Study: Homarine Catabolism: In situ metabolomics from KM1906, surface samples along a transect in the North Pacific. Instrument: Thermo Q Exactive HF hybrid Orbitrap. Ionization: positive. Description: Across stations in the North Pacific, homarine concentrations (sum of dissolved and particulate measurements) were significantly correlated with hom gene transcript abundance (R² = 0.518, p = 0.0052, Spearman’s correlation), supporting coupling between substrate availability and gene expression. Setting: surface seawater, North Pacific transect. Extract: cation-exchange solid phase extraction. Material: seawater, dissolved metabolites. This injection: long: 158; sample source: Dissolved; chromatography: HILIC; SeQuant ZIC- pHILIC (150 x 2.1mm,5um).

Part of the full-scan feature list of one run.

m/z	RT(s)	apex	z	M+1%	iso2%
708.512	321	3.8e4	1	50	-
404.033	321	3.3e4	-	-	-
204.066	321	2.6e4	-	-	-
288.253	321	1.5e4	-	-	-
399.109	322	4.3e4	-	-	-
388.212	322	3.1e4	-	-	-
141.162	322	2.3e4	-	-	-
141.984	322	2.1e4	-	-	-
186.197	322	1.8e4	-	-	-
207.018	323	4.6e4	-	-	-
165.139	323	1.8e4	-	-	-
425.267	323	1.7e4	-	-	-
141.114	324	7.6e4	-	-	-
319.055	324	4.9e4	-	-	-
428.276	324	2.4e4	-	-	-
427.109	324	2.1e4	-	-	-
166.080	324	1.9e4	-	-	-
182.105	325	2.9e4	-	-	-
332.186	325	2.9e4	-	-	-
209.013	325	2.4e4	-	-	-
420.332	326	3.7e4	-	-	-
141.509	326	3.1e4	-	-	-
475.297	326	2.5e4	-	-	-
334.311	326	2.2e4	-	-	-
112.112	326	1.5e4	-	-	-
93.041	326	5.1e4	-	-	-
154.050	326	3.0e4	-	-	-
158.137	326	2.5e4	-	-	-
151.092	327	3.6e4	-	-	-
178.123	327	2.7e4	-	-	-
289.249	327	2.7e4	-	-	-
391.961	327	2.6e4	-	-	-
126.075	327	1.6e4	-	-	-
141.198	327	1.6e4	-	-	-
384.403	328	4.2e4	-	-	-
183.186	328	2.7e4	-	-	-
193.095	328	1.6e4	-	-	-
436.343	329	6.4e4	-	-	-
217.061	329	2.7e4	-	-	-
157.170	329	2.3e4	-	-	-
213.160	329	2.1e4	-	-	-
241.155	330	8.3e4	-	-	-
180.096	330	5.3e4	-	-	-
133.084	330	5.1e4	-	-	-
179.064	330	1.8e4	-	-	-
297.041	330	1.8e4	-	-	-
134.090	331	7.5e4	-	-	-
160.097	331	2.0e4	-	-	-
218.212	331	2.0e4	-	-	-
316.188	331	1.9e4	-	-	-
338.056	331	1.7e4	-	-	-
117.103	332	2.6e4	-	-	-
156.991	332	2.2e4	-	-	-
186.149	332	2.1e4	-	-	-
191.053	332	2.0e4	-	-	-
105.045	333	3.4e4	-	-	-
226.160	334	4.9e4	-	-	-
182.109	334	4.4e4	-	-	-
227.307	334	3.4e4	-	-	-
116.127	334	3.0e4	-	-	-
116.053	334	2.9e4	-	-	-
88.113	335	6.8e4	-	-	-
127.050	335	4.5e4	-	-	-
144.081	335	3.6e4	-	-	-
478.866	335	3.1e4	-	-	-
248.164	335	2.6e4	-	-	-
125.082	335	2.3e4	-	-	-
357.099	336	3.4e4	-	-	-
136.076	336	2.6e4	-	-	-
225.066	336	2.3e4	-	-	-
156.102	336	2.0e4	-	-	-
274.274	337	7.9e4	-	-	-
343.154	337	2.6e4	-	-	-
99.092	337	2.5e4	-	-	-
182.118	337	2.1e4	-	-	-
208.170	337	2.0e4	-	-	-
218.937	337	2.0e4	-	-	-
244.264	337	3.0e4	-	-	-
60.058	337	2.6e4	-	-	-
199.054	337	2.3e4	-	-	-
208.191	337	1.7e4	-	-	-
200.133	338	6.1e4	-	-	-
208.128	338	4.7e4	-	-	-
235.081	338	3.0e4	-	-	-
109.076	338	2.0e4	-	-	-
147.081	338	2.0e4	-	-	-
119.061	339	4.8e4	-	-	-
107.061	339	3.5e4	-	-	-
140.986	339	3.0e4	-	-	-
198.128	339	3.0e4	-	-	-
98.091	340	8.7e4	-	-	-
140.640	340	4.6e4	-	-	-
141.509	340	4.4e4	-	-	-
96.056	340	4.1e4	-	-	-
286.213	340	3.4e4	-	-	-
111.067	340	3.2e4	-	-	-
98.088	340	2.6e4	-	-	-
120.081	340	2.5e4	-	-	-
304.248	340	2.5e4	-	-	-
144.087	340	2.4e4	-	-	-
